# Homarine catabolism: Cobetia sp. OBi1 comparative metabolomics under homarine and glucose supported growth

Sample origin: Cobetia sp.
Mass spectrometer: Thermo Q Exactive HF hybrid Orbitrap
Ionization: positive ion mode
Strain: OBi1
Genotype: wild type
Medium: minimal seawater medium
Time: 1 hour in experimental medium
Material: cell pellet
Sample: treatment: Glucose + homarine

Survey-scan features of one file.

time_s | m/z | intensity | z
799 | 242.999 | 1.0e4 | -
799 | 458.872 | 9.4e3 | -
801 | 364.065 | 2.1e4 | -
801 | 300.892 | 8.7e3 | -
802 | 203.007 | 2.7e4 | -
802 | 140.986 | 2.3e4 | -
802 | 369.051 | 1.7e4 | -
802 | 254.939 | 1.7e4 | -
803 | 243.073 | 2.0e4 | -
803 | 298.993 | 1.1e4 | -
804 | 243.027 | 5.7e4 | -
804 | 360.996 | 4.7e4 | -
804 | 305.001 | 3.4e4 | -
804 | 339.015 | 1.9e4 | -
804 | 382.978 | 1.4e4 | -
804 | 306.095 | 1.3e4 | -
804 | 321.004 | 8.7e3 | -
804 | 356.041 | 8.6e3 | -
805 | 128.042 | 8.4e3 | -
805 | 398.994 | 7.8e3 | -
806 | 112.062 | 9.2e4 | -
806 | 196.108 | 2.8e4 | -
806 | 120.056 | 2.6e4 | -
806 | 161.092 | 2.0e4 | -
806 | 85.051 | 2.0e4 | -
806 | 217.970 | 1.9e4 | -
806 | 106.066 | 1.6e4 | -
806 | 148.112 | 1.1e4 | -
806 | 97.051 | 1.1e4 | -
806 | 70.041 | 9.3e3 | -
807 | 98.985 | 6.7e4 | -
807 | 259.148 | 5.3e4 | -
807 | 96.056 | 4.6e4 | -
807 | 207.006 | 3.4e4 | -
807 | 99.045 | 1.5e4 | -
807 | 134.097 | 1.3e4 | -
807 | 120.081 | 1.3e4 | -
807 | 73.085 | 1.2e4 | -
807 | 324.033 | 9.6e3 | -
807 | 128.144 | 9.0e3 | -
807 | 137.057 | 8.5e3 | -
807 | 488.191 | 8.2e3 | -
808 | 127.039 | 9.8e4 | -
808 | 537.133 | 3.4e4 | -
808 | 144.081 | 1.3e4 | -
808 | 61.068 | 8.8e3 | -
808 | 302.993 | 7.7e3 | -
809 | 575.182 | 4.2e4 | -
809 | 214.071 | 3.7e4 | -
809 | 168.066 | 1.7e4 | -
809 | 189.020 | 1.5e4 | -
809 | 226.019 | 1.0e4 | -
809 | 259.093 | 9.3e3 | -
809 | 150.091 | 8.0e3 | -
810 | 100.113 | 8.3e4 | -
810 | 315.059 | 7.6e4 | 1
810 | 261.037 | 7.5e4 | -
810 | 553.199 | 5.5e4 | 1
810 | 260.077 | 5.3e4 | -
810 | 182.165 | 4.7e4 | 1
810 | 140.011 | 3.7e4 | -
810 | 343.049 | 3.7e4 | -
810 | 158.165 | 3.1e4 | -
810 | 559.116 | 2.8e4 | -
810 | 355.081 | 2.7e4 | -
810 | 106.053 | 2.1e4 | -
810 | 362.081 | 2.0e4 | -
810 | 337.041 | 2.0e4 | -
810 | 597.164 | 1.9e4 | -
810 | 113.046 | 1.3e4 | -
810 | 166.046 | 1.2e4 | -
810 | 140.143 | 1.1e4 | -
810 | 581.097 | 1.1e4 | -
810 | 171.077 | 1.0e4 | -
810 | 397.050 | 9.1e3 | -
810 | 156.102 | 8.4e3 | -
810 | 71.050 | 8.0e3 | -
811 | 340.099 | 3.7e4 | -
811 | 319.114 | 2.0e4 | -
811 | 419.045 | 1.6e4 | -
811 | 377.062 | 1.3e4 | -
811 | 180.109 | 1.2e4 | -
811 | 508.004 | 1.2e4 | -
811 | 226.180 | 9.0e3 | -
811 | 71.069 | 8.4e3 | -
811 | 336.070 | 8.3e3 | -
811 | 260.151 | 8.0e3 | -
812 | 149.014 | 2.8e4 | -
812 | 570.999 | 1.1e4 | -
812 | 171.186 | 9.7e3 | -
812 | 170.101 | 8.6e3 | -
812 | 156.138 | 8.4e3 | -
812 | 458.025 | 7.9e3 | -
813 | 95.019 | 9.0e3 | -
814 | 405.010 | 1.2e4 | -
815 | 166.065 | 6.2e4 | -
815 | 320.146 | 1.8e4 | -
815 | 116.127 | 1.4e4 | -
815 | 117.114 | 1.3e4 | -
815 | 288.290 | 1.0e4 | -
816 | 422.036 | 4.0e4 | -
816 | 744.083 | 2.9e4 | 1
816 | 176.139 | 2.9e4 | -
816 | 254.099 | 1.3e4 | -
816 | 426.992 | 1.0e4 | -
816 | 186.944 | 1.0e4 | -
816 | 230.140 | 9.5e3 | -
816 | 251.041 | 9.5e3 | -
816 | 203.053 | 9.3e3 | -
816 | 117.139 | 8.3e3 | -
818 | 229.059 | 3.2e4 | -
818 | 173.092 | 2.5e4 | -
818 | 333.177 | 1.7e4 | -
818 | 257.048 | 1.3e4 | -
818 | 301.103 | 1.3e4 | -
818 | 276.081 | 1.1e4 | -
818 | 143.049 | 1.1e4 | -
818 | 236.899 | 8.4e3 | -
818 | 469.938 | 8.1e3 | -
819 | 235.067 | 6.2e4 | -
819 | 179.049 | 2.0e4 | -
819 | 192.100 | 1.0e4 | -
819 | 285.070 | 1.0e4 | -
819 | 186.953 | 9.8e3 | -
819 | 179.035 | 9.0e3 | -
819 | 294.952 | 8.8e3 | -
820 | 263.088 | 4.5e4 | -
820 | 174.076 | 2.8e4 | -
820 | 276.921 | 1.2e4 | -
820 | 413.010 | 1.1e4 | -
820 | 219.048 | 7.7e3 | -
821 | 335.978 | 1.0e4 | -
822 | 333.034 | 1.3e4 | -
822 | 133.134 | 8.2e3 | -
822 | 111.081 | 7.8e3 | -
823 | 340.083 | 1.3e4 | -
823 | 279.003 | 1.0e4 | -
823 | 357.098 | 8.8e3 | -
824 | 164.921 | 7.1e4 | -
824 | 124.042 | 2.7e4 | -
824 | 180.895 | 1.5e4 | -
825 | 198.944 | 2.3e4 | -
825 | 224.979 | 2.2e4 | -
825 | 140.995 | 1.4e4 | -
825 | 63.064 | 1.3e4 | -
825 | 318.893 | 1.0e4 | -
825 | 115.051 | 8.2e3 | -
826 | 262.888 | 5.4e4 | -
826 | 183.965 | 4.9e4 | -
826 | 312.041 | 3.0e4 | -
826 | 166.015 | 2.4e4 | -
826 | 158.913 | 2.2e4 | -
826 | 208.982 | 2.2e4 | -
826 | 278.862 | 1.7e4 | -
826 | 310.959 | 1.5e4 | -
826 | 409.019 | 1.2e4 | -
826 | 270.148 | 1.0e4 | -
827 | 257.933 | 4.1e4 | -
827 | 176.962 | 3.7e4 | -
827 | 220.916 | 1.6e4 | -
827 | 285.964 | 1.5e4 | -
827 | 141.114 | 8.3e3 | -
828 | 215.081 | 7.3e4 | -
828 | 187.000 | 4.5e4 | -
828 | 428.037 | 8.4e3 | -
831 | 160.019 | 1.3e4 | -
831 | 131.163 | 8.6e3 | -
832 | 108.058 | 8.7e3 | -
832 | 170.027 | 8.4e3 | -
833 | 597.959 | 7.4e4 | -
833 | 465.926 | 5.4e4 | 1
833 | 301.048 | 3.9e4 | -
833 | 177.045 | 3.8e4 | -
833 | 413.988 | 3.2e4 | -
833 | 104.107 | 3.1e4 | -
833 | 416.042 | 2.3e4 | -
833 | 292.039 | 2.2e4 | -
833 | 153.957 | 2.0e4 | -
833 | 178.123 | 2.0e4 | -
833 | 172.153 | 1.8e4 | -
833 | 252.014 | 1.6e4 | -
833 | 262.034 | 1.5e4 | -
833 | 637.023 | 1.5e4 | -
833 | 204.027 | 1.4e4 | -
833 | 227.008 | 1.2e4 | -
833 | 670.981 | 1.1e4 | -
833 | 123.081 | 1.0e4 | -
833 | 114.055 | 1.0e4 | -
833 | 187.127 | 8.7e3 | -
833 | 88.087 | 8.7e3 | -
833 | 133.427 | 8.0e3 | -
833 | 392.288 | 8.0e3 | -
834 | 364.013 | 9.6e4 | -
834 | 367.971 | 8.9e4 | -
834 | 345.989 | 7.8e4 | -
834 | 482.965 | 7.3e4 | -
834 | 765.495 | 7.2e4 | 1
834 | 134.025 | 6.8e4 | -
834 | 711.992 | 6.3e4 | -
834 | 596.996 | 5.6e4 | -
834 | 391.959 | 5.5e4 | 1
834 | 577.973 | 4.6e4 | -
834 | 712.953 | 4.5e4 | -
834 | 650.501 | 4.3e4 | -
834 | 317.991 | 3.7e4 | -
834 | 186.054 | 3.4e4 | -
834 | 179.010 | 3.4e4 | -
834 | 599.955 | 2.5e4 | -
834 | 190.957 | 2.5e4 | -
834 | 235.951 | 2.4e4 | -
834 | 482.002 | 2.2e4 | -
834 | 827.946 | 2.0e4 | -
834 | 531.037 | 2.0e4 | -
834 | 112.095 | 1.8e4 | -
834 | 231.994 | 1.8e4 | -
834 | 646.031 | 1.7e4 | -
834 | 367.007 | 1.5e4 | -
834 | 823.490 | 1.4e4 | 1
834 | 765.994 | 1.3e4 | -
834 | 292.048 | 1.3e4 | -
834 | 211.005 | 1.2e4 | -
834 | 134.034 | 1.2e4 | -
834 | 481.904 | 1.2e4 | -
834 | 810.908 | 1.1e4 | -
834 | 325.999 | 1.1e4 | -
834 | 94.053 | 1.1e4 | -
834 | 407.936 | 1.0e4 | -
834 | 350.932 | 9.8e3 | -
834 | 183.149 | 9.7e3 | -
834 | 122.060 | 8.3e3 | -
835 | 134.027 | 6.9e4 | -
835 | 116.001 | 4.9e4 | -
835 | 210.197 | 2.8e4 | -
835 | 105.045 | 1.8e4 | -
835 | 276.053 | 1.5e4 | -
835 | 250.942 | 1.5e4 | -
835 | 195.123 | 1.2e4 | -
835 | 102.075 | 1.0e4 | -
835 | 139.979 | 9.3e3 | -
835 | 294.975 | 9.1e3 | -
835 | 692.966 | 7.7e3 | -
836 | 84.058 | 4.8e4 | -
836 | 161.059 | 2.1e4 | -
836 | 254.973 | 1.7e4 | -
836 | 697.910 | 1.3e4 | -
836 | 252.022 | 1.0e4 | -
836 | 185.165 | 8.1e3 | -
837 | 164.007 | 3.6e4 | -
837 | 276.965 | 3.4e4 | -
837 | 580.919 | 3.1e4 | -
837 | 690.973 | 2.8e4 | -
837 | 826.985 | 2.3e4 | -
837 | 651.499 | 1.8e4 | 1
837 | 333.969 | 1.6e4 | -
837 | 761.024 | 1.1e4 | -
837 | 708.497 | 1.1e4 | -
837 | 275.278 | 1.0e4 | -
837 | 140.107 | 1.0e4 | -
838 | 695.913 | 2.5e4 | -
838 | 462.979 | 1.8e4 | -
838 | 140.126 | 1.6e4 | -
838 | 347.985 | 1.5e4 | -
838 | 440.993 | 1.5e4 | -
838 | 232.999 | 1.3e4 | -
838 | 714.950 | 1.3e4 | -
838 | 484.962 | 1.3e4 | -
838 | 582.917 | 1.2e4 | -
838 | 103.051 | 1.0e4 | -
838 | 576.977 | 9.9e3 | -
838 | 133.064 | 8.1e3 | -
838 | 168.123 | 7.8e3 | -
839 | 260.001 | 2.8e4 | -
839 | 188.958 | 2.6e4 | -
839 | 535.508 | 1.6e4 | 1
839 | 61.061 | 1.3e4 | -
839 | 369.967 | 1.3e4 | -
839 | 366.910 | 1.3e4 | -
839 | 150.055 | 1.1e4 | -
839 | 370.963 | 1.1e4 | -
839 | 247.166 | 8.8e3 | -
840 | 125.023 | 1.1e4 | -
840 | 61.042 | 1.0e4 | -
840 | 325.999 | 9.4e3 | -
841 | 114.559 | 1.5e4 | -
841 | 274.032 | 9.7e3 | -
842 | 292.942 | 1.5e4 | -
842 | 397.974 | 1.4e4 | -
842 | 268.951 | 1.3e4 | -
842 | 221.008 | 1.3e4 | -
842 | 290.962 | 9.6e3 | -
842 | 202.180 | 9.5e3 | -
842 | 131.163 | 7.7e3 | -
844 | 323.057 | 1.2e4 | -
845 | 265.004 | 9.8e4 | -
845 | 202.997 | 2.6e4 | -
845 | 223.977 | 1.8e4 | -
845 | 404.026 | 1.6e4 | -
845 | 613.159 | 1.6e4 | -
845 | 711.127 | 9.6e3 | -
845 | 171.138 | 8.7e3 | -
848 | 251.991 | 1.6e4 | -
848 | 456.027 | 1.1e4 | -
848 | 174.113 | 8.2e3 | -
850 | 159.077 | 5.3e4 | -
850 | 129.102 | 1.6e4 | -
850 | 256.264 | 8.7e3 | -
850 | 141.074 | 8.3e3 | -
850 | 209.154 | 7.9e3 | -
851 | 746.099 | 3.6e4 | -
851 | 120.056 | 2.7e4 | -
851 | 106.066 | 1.5e4 | -
851 | 150.091 | 9.0e3 | -
852 | 96.056 | 4.9e4 | -
852 | 85.051 | 1.4e4 | -
852 | 97.051 | 1.0e4 | -
852 | 120.081 | 1.0e4 | -
852 | 72.045 | 8.3e3 | -
853 | 128.144 | 8.0e3 | -
853 | 140.143 | 7.7e3 | -
854 | 215.081 | 6.9e4 | -
854 | 230.066 | 4.4e4 | -
854 | 306.130 | 2.6e4 | -
854 | 382.130 | 1.9e4 | -
854 | 602.915 | 1.2e4 | -
854 | 147.977 | 7.9e3 | -
855 | 487.921 | 9.8e3 | -
855 | 240.143 | 8.9e3 | -
856 | 293.134 | 6.5e4 | 1
856 | 270.059 | 5.3e4 | -
856 | 257.933 | 4.6e4 | -
856 | 372.927 | 1.5e4 | -
856 | 306.004 | 1.5e4 | -
856 | 747.101 | 1.2e4 | -
856 | 396.914 | 9.4e3 | -
857 | 176.962 | 3.0e4 | -
857 | 312.041 | 2.3e4 | -
857 | 310.959 | 1.7e4 | -
857 | 382.837 | 1.0e4 | -
858 | 285.964 | 1.5e4 | -
859 | 322.947 | 1.1e4 | -
859 | 315.067 | 8.5e3 | -
860 | 262.888 | 6.3e4 | -
860 | 297.057 | 4.6e4 | 1
860 | 166.015 | 2.9e4 | -
860 | 220.916 | 2.0e4 | -
860 | 278.862 | 1.7e4 | -
860 | 191.010 | 1.3e4 | -
860 | 353.998 | 1.3e4 | -
860 | 278.012 | 9.1e3 | -
860 | 168.990 | 8.0e3 | -
862 | 183.965 | 5.6e4 | -
862 | 158.913 | 2.6e4 | -
862 | 198.944 | 2.1e4 | -
862 | 208.982 | 1.3e4 | -
862 | 190.972 | 9.7e3 | -
862 | 144.934 | 9.1e3 | -
864 | 354.099 | 3.4e4 | -
864 | 215.016 | 2.4e4 | -
864 | 256.030 | 1.9e4 | -
864 | 301.103 | 1.5e4 | -
864 | 204.913 | 1.3e4 | -
864 | 284.870 | 9.0e3 | -
865 | 224.979 | 3.0e4 | -
865 | 236.998 | 1.2e4 | -
865 | 283.019 | 1.1e4 | -
865 | 257.113 | 8.2e3 | -
866 | 259.022 | 1.0e4 | -
867 | 274.032 | 1.5e4 | -
867 | 357.099 | 7.9e3 | -
867 | 306.017 | 7.8e3 | -
868 | 288.990 | 4.9e4 | -
868 | 261.979 | 3.3e4 | -
868 | 190.107 | 3.0e4 | -
868 | 180.895 | 2.1e4 | -
868 | 277.990 | 1.5e4 | -
868 | 318.893 | 1.4e4 | -
868 | 156.150 | 1.3e4 | -
868 | 398.937 | 1.2e4 | -
868 | 270.148 | 1.0e4 | -
869 | 164.921 | 8.3e4 | -
869 | 275.995 | 3.9e4 | -
869 | 310.972 | 3.0e4 | -
869 | 159.149 | 2.0e4 | -
869 | 213.085 | 2.0e4 | -
869 | 300.969 | 1.9e4 | -
869 | 278.988 | 1.7e4 | -
869 | 263.975 | 1.5e4 | -
869 | 258.968 | 1.4e4 | -
870 | 290.986 | 2.1e4 | -
870 | 312.967 | 1.1e4 | -
872 | 310.009 | 2.2e4 | -
872 | 324.077 | 9.7e3 | -
874 | 198.008 | 1.3e4 | -
874 | 314.964 | 1.2e4 | -
874 | 262.897 | 1.0e4 | -
874 | 254.939 | 9.8e3 | -
874 | 292.982 | 8.5e3 | -
874 | 222.911 | 8.2e3 | -
875 | 156.077 | 1.9e4 | -
876 | 105.074 | 1.8e4 | -
